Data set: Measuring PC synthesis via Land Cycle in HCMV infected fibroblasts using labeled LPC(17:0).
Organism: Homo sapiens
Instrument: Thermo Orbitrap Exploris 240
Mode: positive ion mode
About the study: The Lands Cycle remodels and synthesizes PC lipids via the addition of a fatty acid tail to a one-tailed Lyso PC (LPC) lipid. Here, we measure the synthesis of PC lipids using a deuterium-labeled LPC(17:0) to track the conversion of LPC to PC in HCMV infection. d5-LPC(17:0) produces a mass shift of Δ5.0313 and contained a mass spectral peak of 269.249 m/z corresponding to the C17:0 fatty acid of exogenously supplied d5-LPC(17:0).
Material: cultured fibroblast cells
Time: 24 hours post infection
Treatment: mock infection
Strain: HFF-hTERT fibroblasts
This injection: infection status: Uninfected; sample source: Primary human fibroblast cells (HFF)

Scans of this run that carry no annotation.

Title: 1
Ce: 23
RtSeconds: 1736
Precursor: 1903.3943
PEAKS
202.078;100
228.967;27
384.860;24
579.645;24
801.710;23
1218.406;26

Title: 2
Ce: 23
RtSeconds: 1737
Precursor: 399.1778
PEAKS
53.907;2
65.010;2
67.891;2
80.087;2
202.078;14
203.082;2
228.958;2
228.971;4
336.236;2
399.178;100

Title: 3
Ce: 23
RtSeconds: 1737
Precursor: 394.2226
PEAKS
61.898;16
157.968;17
171.027;16
180.843;19
202.078;100
228.970;26
257.991;16
322.120;17
382.359;17

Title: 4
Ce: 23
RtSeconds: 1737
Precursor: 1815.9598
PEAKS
154.976;17
202.078;100
228.971;30
235.875;18
264.803;18
354.653;20
454.605;19
527.202;20
643.290;18
861.373;21
1079.941;20
1453.633;22

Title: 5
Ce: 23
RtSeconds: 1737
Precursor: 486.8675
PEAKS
57.049;14
102.142;14
120.118;12
161.095;14
176.006;12
202.077;100
228.967;18
451.464;14
455.037;13

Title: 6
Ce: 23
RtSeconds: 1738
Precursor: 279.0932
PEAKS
50.026;8
92.908;6
134.090;6
188.821;6
202.078;46
228.964;8
238.771;6
251.179;6
279.093;100

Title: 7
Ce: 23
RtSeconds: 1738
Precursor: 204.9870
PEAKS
88.978;15
104.126;12
193.798;11
202.078;70
203.084;13
204.987;100

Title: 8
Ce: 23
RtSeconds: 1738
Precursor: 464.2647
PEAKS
124.077;20
179.215;19
202.078;100
203.081;24

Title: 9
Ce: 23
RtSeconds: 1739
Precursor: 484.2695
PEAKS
106.115;87
119.088;88
296.217;91
389.809;93
484.274;100

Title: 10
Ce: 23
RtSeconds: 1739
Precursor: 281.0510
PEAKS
212.219;32
233.066;38
241.111;39
281.052;100

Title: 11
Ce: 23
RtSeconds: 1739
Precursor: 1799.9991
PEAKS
153.313;80
174.562;80
223.393;93
236.623;89
243.403;74
284.199;100
289.764;76
332.138;84
341.242;73
368.140;78
442.852;88
501.079;79
521.259;74
542.461;71
562.333;80
983.488;77
1017.159;82
1126.961;92
1469.360;86
1609.569;98
1669.753;88

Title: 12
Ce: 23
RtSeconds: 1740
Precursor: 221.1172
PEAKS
84.959;5
90.977;19
167.947;5
221.117;100
